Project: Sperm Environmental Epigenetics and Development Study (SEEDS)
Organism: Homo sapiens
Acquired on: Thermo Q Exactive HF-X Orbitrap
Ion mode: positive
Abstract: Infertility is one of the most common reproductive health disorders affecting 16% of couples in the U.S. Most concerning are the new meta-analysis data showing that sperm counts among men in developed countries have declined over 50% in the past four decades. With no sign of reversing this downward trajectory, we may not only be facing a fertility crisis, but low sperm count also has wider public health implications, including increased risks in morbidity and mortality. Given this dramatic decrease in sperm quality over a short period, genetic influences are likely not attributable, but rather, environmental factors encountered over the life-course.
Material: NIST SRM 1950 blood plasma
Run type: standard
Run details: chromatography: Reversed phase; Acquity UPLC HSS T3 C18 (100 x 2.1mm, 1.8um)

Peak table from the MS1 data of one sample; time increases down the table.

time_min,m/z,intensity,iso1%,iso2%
18.87,168.9858,4.5e6,-,-
18.87,809.6542,2.3e6,51,-
18.87,858.5997,2.0e6,-,-
18.87,160.1333,5.5e5,-,-
18.90,123.9930,1.2e7,-,-
18.90,720.5907,2.4e6,-,-
18.90,133.0026,5.7e5,-,-
18.92,744.5912,3.0e6,-,-
18.92,167.1197,7.6e5,-,-
18.92,201.9704,6.6e5,-,-
18.92,129.0911,6.0e5,-,-
18.92,140.0764,5.3e5,-,-
18.92,122.9568,4.8e5,-,-
18.92,221.0117,4.3e5,-,-
18.92,267.0327,4.1e5,-,-
18.95,774.6017,1.7e6,-,-
18.95,483.3810,1.6e6,-,-
18.95,818.6055,1.1e6,-,-
18.95,82.9449,7.1e5,-,-
18.95,148.0970,6.4e5,-,-
18.95,226.9515,5.7e5,-,-
18.95,170.0965,5.6e5,-,-
18.95,164.9893,5.5e5,-,-
18.95,223.0475,5.2e5,-,-
18.95,79.0213,5.2e5,-,-
18.95,126.9815,5.1e5,-,-
18.98,613.4805,8.1e6,36,-
18.98,429.3728,3.0e6,-,-
18.98,166.9807,2.6e6,-,-
18.98,215.0889,6.3e5,-,-
18.98,195.0628,6.2e5,-,-
18.98,319.9568,6.0e5,-,-
18.98,91.0543,5.8e5,-,-
18.98,218.1080,5.7e5,-,-
18.98,171.9811,5.6e5,-,-
18.98,85.0648,5.2e5,-,-
18.98,145.1337,5.1e5,-,-
18.98,255.1565,5.0e5,-,-
19.00,194.0323,5.0e5,-,-
19.00,249.1850,4.9e5,-,-
19.03,563.4650,6.2e6,-,-
19.03,768.5885,1.8e6,-,-
19.03,179.0679,6.3e5,-,-
19.03,107.9616,6.1e5,-,-
19.03,220.0140,4.8e5,-,-
19.05,834.5994,8.5e6,56,-
19.05,746.6066,4.6e6,47,-
19.05,796.6228,2.2e6,-,-
19.05,434.7718,2.1e6,-,-
19.05,506.3609,1.8e6,-,-
19.05,363.1827,1.4e6,-,-
19.05,87.0819,6.8e5,-,-
19.05,174.1277,5.1e5,-,-
19.08,794.6069,3.7e6,57,-
19.08,97.0649,5.0e5,-,-
19.08,234.0269,4.8e5,-,-
19.08,228.0038,4.2e5,-,-
19.08,186.0156,4.2e5,-,-
19.11,759.6381,9.4e6,47,9
19.11,158.9984,6.6e5,-,-
19.11,273.1671,6.1e5,-,-
19.11,235.9700,5.5e5,-,-
19.11,195.9832,4.7e5,-,-
19.13,781.6201,3.1e6,48,-
19.13,84.0808,5.4e5,-,-
19.16,762.6015,5.4e6,45,-
19.16,784.5836,3.0e6,-,-
19.16,770.6069,1.5e6,-,-
19.16,191.0213,6.3e5,-,-
19.16,495.9429,5.8e5,-,-
19.16,186.0297,5.6e5,-,-
19.16,102.0550,4.5e5,-,-
19.24,313.2736,3.4e6,-,-
19.24,87.0818,9.5e5,-,-
19.24,142.1228,5.7e5,-,-
19.26,796.6226,8.2e6,55,-
19.26,818.6046,5.2e6,-,-
19.26,689.5120,2.6e6,45,-
19.26,209.1148,5.8e5,-,-
19.26,119.9811,5.6e5,-,-
19.29,168.9759,1.2e6,-,-
19.29,253.1409,7.5e5,-,-
19.29,166.9452,4.3e5,-,-
19.32,421.2899,4.0e6,82,-
19.32,807.6361,3.9e6,59,-
19.32,506.3610,3.1e6,-,-
19.32,420.2897,1.9e6,-,-
19.32,423.2706,1.9e6,-,-
19.32,421.7715,1.7e6,-,-
19.32,150.9701,1.6e6,-,-
19.32,759.8643,5.0e5,-,-
19.34,810.5993,8.8e6,55,-
19.34,785.6539,8.1e6,62,14
19.34,838.6327,2.0e6,-,-
19.34,158.9745,5.0e5,-,-
19.34,199.1805,4.7e5,-,-
19.37,772.6226,1.5e6,-,-
19.37,156.0045,4.7e5,-,-
19.39,634.5410,3.3e6,-,-
19.42,434.2979,6.2e6,83,-
